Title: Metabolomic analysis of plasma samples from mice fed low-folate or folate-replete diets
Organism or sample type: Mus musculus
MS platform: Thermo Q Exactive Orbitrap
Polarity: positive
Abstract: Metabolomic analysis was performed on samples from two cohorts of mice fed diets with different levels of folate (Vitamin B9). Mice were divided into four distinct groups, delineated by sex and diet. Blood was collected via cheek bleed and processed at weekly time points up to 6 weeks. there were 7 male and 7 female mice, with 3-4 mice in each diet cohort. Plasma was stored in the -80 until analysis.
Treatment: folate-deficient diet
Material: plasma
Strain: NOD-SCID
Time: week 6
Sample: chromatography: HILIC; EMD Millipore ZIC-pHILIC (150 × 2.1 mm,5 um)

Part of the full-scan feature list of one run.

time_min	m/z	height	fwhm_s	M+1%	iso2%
9.81	477.211	1.2e5	8	-	-
9.81	154.021	1.2e5	7	-	-
9.83	121.966	3.1e5	105	-	-
9.83	750.247	2.5e5	6	-	-
9.83	131.107	2.4e5	98	-	-
9.83	216.063	2.3e5	8	-	-
9.83	646.907	2.2e5	5	-	-
9.83	968.582	2.1e5	9	-	-
9.83	813.618	1.7e5	7	-	-
9.83	241.155	1.6e5	83	-	-
9.83	853.302	1.3e5	8	-	-
9.85	152.047	3.5e5	124	-	-
9.85	212.081	1.8e5	18	-	-
9.85	423.183	1.6e5	32	-	-
9.87	750.487	4.1e5	9	-	-
9.87	168.069	4.0e5	67	-	-
9.87	910.260	2.5e5	14	-	-
9.87	329.005	2.3e5	108	-	-
9.87	680.140	1.8e5	8	-	-
9.87	126.074	1.2e5	13	-	-
9.87	142.086	1.2e5	11	-	-
9.89	159.069	4.5e5	6	-	-
9.89	89.055	4.0e5	11	-	-
9.89	853.431	3.7e5	18	-	-
9.89	149.057	3.0e5	9	-	-
9.89	787.712	2.8e5	5	-	-
9.89	750.393	2.5e5	13	-	-
9.89	750.297	2.2e5	9	-	-
9.89	193.134	1.6e5	81	-	-
9.91	141.066	6.1e5	13	-	-
9.91	744.822	4.2e5	12	-	-
9.91	803.231	3.8e5	11	-	-
9.91	803.289	3.4e5	34	-	-
9.91	192.024	3.2e5	9	-	-
9.91	409.172	2.9e5	12	-	-
9.91	791.269	2.5e5	7	-	-
9.91	159.129	2.1e5	12	-	-
9.91	181.058	2.1e5	12	-	-
9.91	153.071	1.9e5	9	-	-
9.91	262.050	1.6e5	21	-	-
9.91	131.047	1.4e5	8	-	-
9.93	177.100	6.4e5	12	-	-
9.93	133.097	6.1e5	12	-	-
9.93	387.190	5.6e5	12	-	-
9.93	781.861	4.4e5	17	-	-
9.93	130.098	4.1e5	14	-	-
9.93	107.065	2.9e5	11	-	-
9.93	351.198	2.6e5	7	-	-
9.93	142.050	2.3e5	11	-	-
9.93	758.773	2.3e5	8	-	-
9.93	873.131	1.7e5	30	-	-
9.93	153.063	1.7e5	11	-	-
9.95	114.055	7.0e5	12	-	-
9.95	249.108	6.3e5	12	-	-
9.95	160.074	5.8e5	12	-	-
9.95	373.180	5.1e5	9	-	-
9.95	683.269	4.3e5	13	-	-
9.95	158.092	2.5e5	14	-	-
9.95	199.082	2.1e5	11	-	-
9.97	200.103	5.2e5	13	-	-
9.97	803.348	3.9e5	22	-	-
9.97	853.619	2.8e5	18	-	-
9.97	254.080	1.6e5	11	-	-
9.97	199.181	1.4e5	76	-	-
9.99	853.494	3.5e5	18	-	-
9.99	710.783	2.8e5	6	-	-
9.99	176.093	1.7e5	12	-	-
9.99	744.870	1.7e5	15	-	-
9.99	125.090	1.6e5	49	-	-
9.99	136.022	1.6e5	48	-	-
10.01	822.802	4.4e5	7	-	-
10.01	246.145	4.2e5	12	-	-
10.01	123.040	2.9e5	90	-	-
10.01	285.119	2.7e5	12	-	-
10.01	750.200	2.2e5	13	158	-
10.01	708.232	2.0e5	9	-	-
10.01	231.124	1.1e5	49	-	-
10.03	803.468	3.1e5	8	-	-
10.03	314.159	2.2e5	15	-	-
10.05	228.196	3.8e5	148	-	-
10.05	206.040	1.5e5	6	-	-
10.07	184.058	3.0e5	11	-	-
10.07	781.912	2.5e5	37	-	-
10.07	205.001	1.1e5	7	-	-
10.09	134.045	4.8e5	11	-	-
10.09	183.019	3.7e5	11	-	-
10.09	98.060	2.1e5	10	-	-
10.09	88.039	1.7e5	14	-	-
10.09	357.122	1.6e5	12	-	-
10.09	121.045	1.4e5	6	-	-
10.09	148.080	1.1e5	8	-	-
10.09	129.066	1.1e5	39	-	-
10.11	74.096	3.6e5	15	-	-
10.11	276.195	3.5e5	251	-	-
10.11	109.101	1.7e5	87	-	-
10.11	263.160	1.3e5	23	-	-
10.13	92.046	2.9e5	10	-	-
10.13	758.717	2.6e5	33	-	-
10.13	968.585	2.3e5	18	-	-
10.13	98.984	1.9e5	12	-	-
10.13	853.304	1.7e5	13	-	-
10.13	142.098	1.4e5	43	-	-
10.13	809.582	1.3e5	25	-	-
10.13	126.074	1.2e5	15	-	-
10.13	172.153	8.7e4	35	-	-
10.13	219.098	8.6e4	8	-	-
10.15	243.109	4.6e5	11	-	-
10.15	195.003	3.0e5	11	-	-
10.15	710.965	2.8e5	10	-	-
10.15	173.021	2.6e5	11	-	-
10.15	750.247	2.1e5	10	-	-
10.15	716.373	1.8e5	10	-	-
10.15	806.568	1.8e5	30	-	-
10.15	708.135	1.6e5	24	-	-
10.15	360.150	1.5e5	17	-	-
10.17	803.525	3.2e5	10	-	-
10.17	744.679	3.0e5	19	-	-
10.17	910.396	1.9e5	20	-	-
10.17	216.985	1.6e5	5	-	-
10.17	170.092	1.2e5	11	-	-
10.17	333.140	1.2e5	6	-	-
10.17	576.193	8.9e4	6	-	-
10.19	743.691	2.0e5	17	-	-
10.19	139.050	1.5e5	48	-	-
10.19	381.079	1.3e5	13	-	-
10.19	142.086	1.2e5	10	-	-
10.19	708.370	1.2e5	10	-	-
10.19	250.999	1.1e5	8	-	-
10.19	270.100	9.7e4	8	-	-
10.19	272.980	8.6e4	6	-	-
10.21	743.638	2.0e5	7	-	-
10.21	782.012	1.9e5	8	-	-
10.23	716.330	1.8e5	12	-	-
10.23	260.069	1.6e5	12	-	-
10.23	205.118	1.4e5	6	-	-
10.23	74.060	1.4e5	43	-	-
10.23	758.885	1.3e5	26	-	-
10.23	814.629	1.2e5	20	-	-
10.25	744.536	2.4e5	30	-	-
10.25	304.899	1.1e5	6	-	-
10.27	758.773	2.1e5	19	-	-
10.27	807.573	1.7e5	7	-	-
10.27	710.738	1.5e5	11	-	-
10.27	910.263	1.5e5	8	-	-
10.27	810.411	1.4e5	16	-	-
10.27	324.845	1.1e5	5	-	-
10.29	759.193	2.3e5	11	-	-
10.29	237.911	2.1e5	78	-	-
10.29	186.124	1.7e5	55	-	-
10.29	803.585	1.6e5	11	-	-
10.29	680.097	1.3e5	13	-	-
10.29	164.067	1.3e5	32	-	-
10.29	314.075	1.1e5	5	-	-
10.29	226.180	8.1e4	10	-	-
10.29	173.117	7.6e4	11	-	-
10.31	527.158	3.1e5	14	-	-
10.31	853.369	2.5e5	36	-	-
10.31	853.433	2.5e5	7	-	-
10.31	216.014	2.2e5	11	-	-
10.31	104.110	2.0e5	17	-	-
10.31	803.464	1.9e5	12	-	-
10.31	781.812	1.9e5	10	-	-
10.31	105.954	1.7e5	82	-	-
10.31	166.071	1.5e5	18	-	-
10.31	382.876	1.3e5	35	-	-
10.31	131.118	1.2e5	10	-	-
10.31	105.104	9.8e4	8	-	-
10.31	158.081	9.4e4	27	-	-
10.33	683.373	1.9e5	24	-	-
10.33	192.033	1.9e5	14	-	-
10.33	233.150	1.4e5	11	-	-
10.33	787.811	1.4e5	11	-	-
10.33	237.996	1.3e5	5	-	-
10.33	234.025	1.2e5	6	-	-
10.33	303.130	1.0e5	6	-	-
10.33	147.984	9.9e4	21	-	-
10.35	182.084	1.8e5	13	-	-
10.35	125.107	1.2e5	41	-	-
10.35	227.064	1.2e5	6	-	-
10.35	139.018	1.0e5	26	-	-
10.35	188.055	1.0e5	5	-	-
10.35	146.027	9.5e4	10	-	-
10.35	140.082	8.7e4	13	-	-
10.37	714.421	1.5e5	11	-	-
10.37	327.127	1.3e5	7	-	-
10.39	305.145	6.9e5	12	-	-
10.39	683.221	1.7e5	10	-	-
10.39	781.961	1.2e5	7	-	-
10.39	975.281	1.1e5	7	-	-
10.41	128.954	5.3e5	45	-	-
10.41	245.113	4.9e5	13	-	-
10.41	744.679	2.4e5	10	-	-
10.41	676.128	2.1e5	19	-	-
10.41	104.103	1.7e5	13	-	-
10.41	391.960	1.7e5	45	-	-
10.41	157.097	1.3e5	16	-	-
10.43	176.067	4.2e5	10	-	-
10.43	396.915	2.4e5	43	-	-
10.43	332.156	2.2e5	11	-	-
10.43	193.095	1.8e5	41	-	-
10.43	123.964	1.7e5	84	-	-
10.43	676.174	1.4e5	16	-	-
10.43	97.991	1.3e5	49	-	-
10.43	746.856	1.1e5	6	-	-
10.45	803.172	1.8e5	10	-	-
10.45	750.251	1.6e5	7	-	-
10.45	313.175	1.6e5	88	-	-
10.45	304.899	1.1e5	14	-	-
10.45	82.014	8.3e4	6	-	-
10.45	434.334	7.5e4	10	-	-
10.47	710.920	1.3e5	19	-	-
10.47	146.165	1.2e5	19	-	-
10.47	835.603	1.1e5	35	-	-
10.47	119.090	1.0e5	10	-	-
10.47	319.223	9.8e4	8	-	-
10.47	234.918	9.1e4	14	-	-
10.47	324.845	8.7e4	17	-	-
10.49	853.495	2.5e5	17	-	-
10.49	144.928	1.4e5	30	-	-
10.49	126.074	1.1e5	17	-	-
10.49	142.086	1.0e5	20	-	-
10.49	213.123	8.9e4	8	-	-
10.51	252.049	1.8e5	44	-	-
10.51	400.887	1.2e5	29	-	-
10.51	910.127	9.6e4	16	-	-
10.53	822.960	2.1e5	12	-	-
10.53	683.273	2.1e5	14	-	-
10.53	680.055	1.8e5	13	-	-
10.53	262.151	1.8e5	11	-	-
10.53	868.457	1.3e5	7	-	-
10.55	854.092	1.7e5	11	-	-
10.55	226.180	7.9e4	7	-	-
10.57	744.727	3.0e5	12	-	-
10.57	405.199	2.8e5	54	-	-
10.57	853.306	2.0e5	12	-	-
10.59	759.304	2.3e5	27	-	-
10.59	445.165	2.1e5	44	-	-
10.59	744.583	2.0e5	12	-	-
10.59	787.914	1.1e5	11	-	-
10.59	190.050	9.2e4	35	-	-
10.61	291.155	5.4e5	12	-	-
10.61	232.140	4.5e5	16	-	-
10.61	284.121	4.3e5	10	-	-
10.61	212.085	4.2e5	96	-	-
10.61	267.020	3.7e5	13	-	-
10.61	231.098	2.3e5	12	-	-
10.61	803.409	2.3e5	29	-	-
10.61	331.147	2.2e5	12	-	-
10.61	781.960	1.7e5	10	-	-
10.61	212.081	1.5e5	17	-	-
10.61	853.964	1.3e5	14	-	-
10.61	910.328	1.3e5	18	-	-
10.61	247.129	1.3e5	6	-	-
10.61	142.026	1.3e5	11	-	-
10.63	278.987	2.3e5	10	-	-
10.63	781.762	1.8e5	13	-	-
10.63	803.468	1.5e5	10	-	-
10.63	265.009	1.3e5	10	-	-
10.63	317.180	1.2e5	8	-	-
10.63	212.112	8.5e4	8	-	-
10.65	271.027	3.5e5	11	-	-
10.65	284.995	1.9e5	11	-	-
10.65	231.143	8.3e4	11	-	-
10.66	853.432	2.8e5	23	-	-
10.66	744.489	1.3e5	12	-	-
10.66	353.191	1.1e5	5	-	-
10.68	803.584	1.8e5	13	-	-
10.68	708.134	1.8e5	8	-	-
10.68	759.636	1.5e5	6	-	-
10.68	261.121	1.3e5	42	-	-
10.68	352.909	1.3e5	18	-	-
10.68	777.978	1.2e5	17	-	-
10.68	154.044	1.1e5	42	-	-
10.70	190.993	4.5e5	10	-	-
10.70	683.373	2.0e5	7	-	-
10.70	172.116	2.0e5	89	-	-
10.70	683.475	1.7e5	26	-	-
10.70	750.392	1.6e5	18	-	-
10.70	212.109	1.6e5	47	-	-
10.72	298.137	2.7e5	8	-	-
10.72	710.783	1.7e5	23	-	-
10.72	212.974	1.1e5	7	-	-
10.74	853.493	2.1e5	13	-	-
10.78	219.134	4.5e5	8	-	-
10.78	147.113	1.6e5	13	-	-
10.80	262.103	4.9e5	10	-	-
10.80	220.925	2.7e5	6	-	-
10.80	221.077	1.9e5	8	-	-
10.82	803.522	2.7e5	17	-	-
10.82	853.558	2.3e5	12	-	-
10.82	759.192	2.1e5	21	114	-
10.84	308.091	6.2e5	28	-	-
10.86	703.572	2.5e5	14	-	-
10.86	132.102	2.5e5	11	-	-
10.88	738.970	2.7e5	7	-	-
10.88	300.891	2.5e5	31	-	-
10.90	142.948	4.7e5	58	-	-
10.90	223.075	3.8e5	11	-	-
10.90	176.961	3.8e5	20	-	-
10.90	262.907	2.1e5	12	-	-
10.92	718.800	2.7e5	9	-	-
10.92	735.722	2.5e5	9	-	-
10.96	754.959	2.6e5	11	-	-
10.96	380.857	2.5e5	15	-	-
10.96	822.161	2.3e5	15	-	-
10.96	164.930	2.0e5	18	-	-
11.00	755.741	4.2e5	9	-	-
11.00	800.576	3.9e5	18	-	-
11.00	798.839	3.4e5	9	-	-
11.00	847.221	3.1e5	11	-	-
11.04	735.335	1.9e5	12	-	-
11.06	755.767	4.8e5	11	-	-
11.08	212.087	3.8e5	11	-	-
11.08	715.119	3.0e5	8	-	-
11.10	751.193	3.3e5	7	-	-
11.10	873.668	2.9e5	13	-	-
11.12	776.649	5.2e5	19	-	-
11.12	873.606	3.2e5	15	-	-
11.12	698.913	2.2e5	13	-	-
11.16	822.161	6.2e5	13	-	-
11.16	756.254	3.2e5	11	-	-
11.18	347.180	4.7e5	11	-	-
11.18	798.899	3.4e5	15	-	-
11.18	714.802	2.4e5	12	-	-
11.18	776.294	2.1e5	12	-	-
11.20	798.694	5.2e5	8	-	-
11.22	291.155	5.6e5	11	-	-
11.24	873.730	3.2e5	8	-	-
11.26	716.936	4.3e5	7	-	-
11.26	735.804	4.1e5	14	-	-
11.26	717.139	3.9e5	14	-	-
11.26	212.105	2.3e5	7	-	-
11.28	755.549	5.7e5	26	-	-
11.28	735.673	3.1e5	6	-	-
11.30	776.570	5.7e5	9	-	-
11.32	205.118	5.4e5	9	-	-
11.32	291.130	4.1e5	9	-	-
11.32	175.144	3.7e5	17	-	-
11.32	798.637	3.4e5	11	-	-
11.32	796.671	3.2e5	11	-	-
11.34	755.799	3.1e5	11	-	-
11.34	234.145	2.5e5	13	-	-
11.34	963.842	2.4e5	20	-	-
11.36	699.038	4.2e5	9	-	-
11.36	733.548	2.9e5	8	-	-
11.36	220.925	2.3e5	76	-	-
11.36	834.598	2.1e5	8	-	-
11.38	822.131	4.0e5	11	-	-
11.38	754.016	2.5e5	20	-	-
11.38	194.085	2.2e5	17	-	-
11.40	798.842	4.8e5	11	-	-
11.40	755.006	2.1e5	13	-	-
11.43	931.718	3.2e5	11	-	-
11.43	776.353	2.3e5	8	-	-
11.45	735.747	3.6e5	7	-	-
11.45	811.602	2.7e5	35	-	-
11.45	168.069	2.3e5	6	-	-
11.47	221.149	4.8e5	12	-	-
11.47	735.671	4.2e5	8	-	-
11.47	798.812	4.2e5	12	-	-
11.47	873.419	3.7e5	15	-	-
11.47	212.105	2.1e5	13	-	-
11.49	755.712	6.3e5	14	-	-
11.49	735.804	4.4e5	11	-	-
11.49	774.586	2.4e5	12	-	-
11.49	872.482	1.7e5	7	-	-
11.51	755.579	5.2e5	34	-	-
11.51	754.144	3.3e5	8	-	-
11.51	735.856	2.8e5	7	-	-
11.51	789.618	2.2e5	10	-	-
11.53	798.729	4.2e5	13	-	-
11.55	873.355	2.0e5	6	-	-
11.55	212.087	1.8e5	8	-	-
11.57	754.515	3.2e5	8	-	-
11.57	164.930	2.2e5	61	-	-
11.57	329.005	1.7e5	10	-	-
11.59	798.640	3.8e5	8	-	-
11.59	262.139	3.5e5	20	-	-
11.59	733.752	2.9e5	13	-	-
11.59	873.544	2.7e5	14	-	-
11.59	452.080	1.6e5	6	-	-
11.59	103.955	1.5e5	10	-	-
11.61	290.146	1.8e5	7	-	-
11.63	277.102	2.8e5	8	-	-
11.67	735.724	3.9e5	14	-	-
11.67	798.783	3.5e5	8	-	-
11.73	812.613	2.8e5	39	-	-
11.73	822.098	2.1e5	14	-	-
11.75	138.055	3.4e5	81	-	-
11.75	405.199	1.8e5	34	-	-
11.81	673.229	4.5e5	88	-	-
11.81	798.758	3.2e5	10	-	-
11.85	776.650	3.2e5	14	-	-
11.85	798.729	2.8e5	11	-	-
11.85	755.603	2.2e5	17	-	-
11.87	755.553	2.9e5	7	-	-
11.89	798.581	2.8e5	10	-	-
11.91	776.481	2.0e5	5	-	-
11.91	735.408	1.8e5	10	-	-
11.91	674.230	1.5e5	39	-	-
